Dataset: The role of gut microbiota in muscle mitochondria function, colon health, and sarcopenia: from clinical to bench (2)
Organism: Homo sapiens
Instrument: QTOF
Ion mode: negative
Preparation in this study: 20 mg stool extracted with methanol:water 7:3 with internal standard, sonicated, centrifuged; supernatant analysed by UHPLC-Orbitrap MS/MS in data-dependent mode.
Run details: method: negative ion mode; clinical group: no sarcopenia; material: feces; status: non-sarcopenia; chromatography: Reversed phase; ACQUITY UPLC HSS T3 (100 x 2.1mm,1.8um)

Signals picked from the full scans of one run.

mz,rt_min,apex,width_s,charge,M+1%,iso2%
209.948,9.17,1.3e3,11,-,-,-
297.243,9.25,3.0e4,5,1,14,-
333.219,9.26,2.6e3,5,1,18,40
751.585,9.27,2.2e3,2,1,44,-
411.266,9.27,1.3e3,3,1,24,41
375.290,9.28,2.0e4,3,1,19,3
462.297,9.31,7.9e3,3,1,19,4
371.279,9.41,4.3e3,3,1,21,9
347.235,9.41,2.2e3,3,1,18,32
295.227,9.51,5.8e3,4,1,18,-
199.170,9.56,4.3e3,3,1,11,-
279.233,9.57,1.8e3,5,1,23,-
205.159,9.59,1.9e3,3,-,-,-
59.015,9.61,1.4e3,5,-,-,-
387.274,9.62,1.4e3,3,1,22,-
295.227,9.65,8.3e3,5,1,17,-
299.259,9.71,5.4e4,3,1,13,-
460.266,9.74,1.4e3,4,1,27,-
475.215,9.75,2.0e4,2,1,29,6
751.586,9.75,1.4e4,3,1,43,9
411.266,9.75,4.5e3,4,1,25,30
375.290,9.75,1.3e4,4,1,20,-
435.310,9.76,3.0e3,5,1,27,-
115.921,9.83,6.5e3,6,-,-,-
161.914,9.83,4.1e3,6,-,-,-
137.892,9.83,3.2e3,8,-,-,-
384.236,9.83,2.5e3,7,-,-,-
399.184,9.85,2.6e5,2,1,24,4
299.259,9.85,2.6e5,5,1,13,1
116.929,9.85,1.5e5,4,-,-,-
335.235,9.85,4.9e4,4,1,14,27
397.188,9.85,5.9e3,3,1,20,-
621.505,9.85,5.2e3,3,1,34,9
821.355,9.85,1.7e3,2,1,58,-
599.523,9.85,1.3e3,4,1,37,-
99.926,9.85,3.0e4,5,1,9,3
117.929,9.85,1.0e4,5,-,-,-
114.934,9.85,3.8e3,5,-,-,-
216.853,9.85,2.1e3,3,1,23,-
381.173,9.85,1.5e3,2,1,41,-
134.895,9.87,1.6e5,6,-,-,-
135.895,9.87,1.1e4,6,-,-,-
132.900,9.87,4.0e3,8,-,-,-
136.892,9.88,4.4e4,6,-,-,-
387.274,9.93,3.3e3,3,1,23,-
59.015,9.93,2.2e3,3,-,-,-
363.230,9.93,2.2e3,3,-,-,-
333.219,9.96,1.6e3,4,-,-,-
297.243,9.97,2.5e4,3,1,15,-
213.186,9.99,2.1e3,4,-,-,-
373.294,10.05,1.9e3,3,1,21,-
297.243,10.09,6.0e4,5,1,14,-
333.219,10.09,3.8e3,5,1,18,33
161.914,10.09,3.7e3,5,-,-,-
132.900,10.09,3.4e3,5,-,-,-
137.892,10.09,2.7e3,5,-,-,-
134.895,10.10,1.3e5,4,-,-,-
136.892,10.10,3.5e4,4,-,-,-
371.235,10.10,1.1e4,4,1,18,28
135.895,10.10,8.9e3,5,-,-,-
115.921,10.10,5.7e3,5,-,-,-
397.167,10.10,1.3e3,2,-,-,-
395.278,10.10,2.6e3,5,-,-,-
335.258,10.12,2.1e3,7,1,22,-
275.237,10.14,2.6e3,4,1,21,-
399.310,10.29,1.5e4,3,1,19,3
375.266,10.29,1.5e4,3,1,17,27
59.015,10.29,1.4e3,5,-,-,-
297.243,10.38,7.6e3,3,1,18,-
333.219,10.38,1.5e3,4,1,18,31
132.900,10.44,3.9e3,7,-,-,-
397.295,10.44,1.4e4,5,1,19,3
59.015,10.44,1.9e3,6,-,-,-
373.251,10.45,4.9e4,4,1,17,24
437.199,10.45,1.8e4,2,1,26,6
537.123,10.45,1.6e3,3,-,-,-
134.895,10.47,1.6e5,6,-,-,-
136.892,10.47,4.1e4,6,1,8,2
135.895,10.47,1.0e4,6,-,-,-
227.201,10.52,1.8e3,3,-,-,-
271.227,10.57,8.6e3,4,1,15,-
61.989,10.57,4.2e3,5,-,-,-
283.263,10.59,1.5e3,9,-,-,-
227.201,10.63,2.5e3,4,1,11,-
279.232,11.03,2.7e3,5,1,20,-
134.895,11.04,1.3e5,14,-,-,-
135.895,11.04,7.9e3,15,-,-,-
132.900,11.04,3.2e3,15,-,-,-
136.891,11.05,3.4e4,14,1,8,2
379.157,11.05,3.8e3,2,1,28,-
216.853,11.05,1.6e3,3,-,-,-
234.819,11.12,2.1e3,43,-,-,-
399.183,11.16,2.9e3,3,1,22,-
299.258,11.16,1.4e3,4,-,-,-
61.989,11.17,4.1e3,6,-,-,-
335.235,11.17,1.4e3,4,-,-,-
100.926,11.19,1.7e3,9,-,-,-
158.939,11.21,4.9e4,6,1,8,2
114.949,11.21,4.1e3,6,-,-,-
413.199,11.21,3.7e3,3,1,29,-
